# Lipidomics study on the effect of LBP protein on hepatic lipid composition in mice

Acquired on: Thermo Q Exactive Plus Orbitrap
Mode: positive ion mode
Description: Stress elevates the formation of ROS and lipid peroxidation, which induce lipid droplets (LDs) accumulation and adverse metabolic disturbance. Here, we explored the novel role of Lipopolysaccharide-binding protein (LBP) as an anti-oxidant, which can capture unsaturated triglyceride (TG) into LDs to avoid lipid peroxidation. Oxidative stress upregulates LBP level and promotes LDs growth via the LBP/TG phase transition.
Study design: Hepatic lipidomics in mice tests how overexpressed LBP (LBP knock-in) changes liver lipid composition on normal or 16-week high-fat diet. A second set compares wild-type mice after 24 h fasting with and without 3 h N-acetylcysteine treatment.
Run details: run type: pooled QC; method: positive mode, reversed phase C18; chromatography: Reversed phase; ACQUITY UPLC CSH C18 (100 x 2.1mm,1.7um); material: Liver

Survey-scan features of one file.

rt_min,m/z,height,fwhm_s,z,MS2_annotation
11.07,566.549,2.4e8,6,1,Cer 36:1;O2; C36H71NO3 [M+H]+
11.07,548.539,1.6e8,6,1,Cer 36:1;O2; C36H71NO3 [M+H-H2O]+
11.07,588.532,2.5e7,5,1,
11.11,337.273,1.1e8,12,1,C21H37O3+
11.11,640.622,2.1e7,5,1,
11.12,636.555,2.6e9,7,1,DG 36:3; C39H70O5 [M+NH4]+
11.12,641.509,2.5e8,9,1,C39H70O5 [M+Na]+
11.12,601.518,1.2e8,7,1,C39H70O5 [M+H-H2O]+
11.12,339.288,9.3e7,7,1,
11.12,619.529,8.4e7,7,1,
11.17,657.485,2.2e7,12,1,
11.21,746.568,1.7e8,6,1,
11.21,712.586,3.3e7,5,1,DG 42:7; C45H74O5 [M+NH4]+
11.23,660.555,3.8e7,7,1,
11.24,796.583,6.0e7,6,1,PE 40:4; C45H82NO8P [M+H]+
11.26,686.571,2.0e8,5,1,DG 40:6; C43H72O5 [M+NH4]+
11.28,691.526,2.6e7,5,1,
11.28,848.651,2.1e7,6,1,
11.32,810.598,5.0e7,5,1,C46H84NO8P [M+H]+
11.32,786.599,4.9e7,5,-,C44H85NO8P+
11.32,760.583,3.7e7,5,1,
11.32,874.783,2.8e7,5,1,
11.32,834.598,1.9e7,5,1,PC 40:6; C48H84NO8P [M+H]+
11.32,876.798,1.8e7,5,1,
11.32,772.583,1.8e7,12,1,C43H83NO8P+
11.32,872.768,1.8e7,5,1,
11.35,799.667,1.7e8,6,1,C46H92N2O6P+
11.39,662.571,1.8e8,7,1,DG 38:4; C41H72O5 [M+NH4]+
11.39,773.652,1.6e8,6,1,C44H90N2O6P+
11.39,667.526,3.2e7,7,1,C41H72O5 [M+Na]+
11.43,802.630,2.7e7,10,1,PC 37:1; C45H88NO8P [M+H]+
11.44,804.589,4.2e7,7,1,C47H83NO7P+
11.46,780.589,4.8e7,7,1,C45H83NO7P+
11.48,596.597,1.6e8,6,1,C38H78NO3+
11.48,748.620,3.7e7,7,1,C42H86NO7P [M+H]+
11.48,568.565,1.8e7,6,1,Cer 36:0;O2; C36H73NO3 [M+H]+
11.59,686.571,2.8e8,6,1,DG 40:6; C43H72O5 [M+NH4]+
11.59,691.526,5.5e7,6,1,
11.59,712.586,3.8e7,6,1,DG 42:7; C45H74O5 [M+NH4]+
11.59,714.602,2.7e7,6,1,
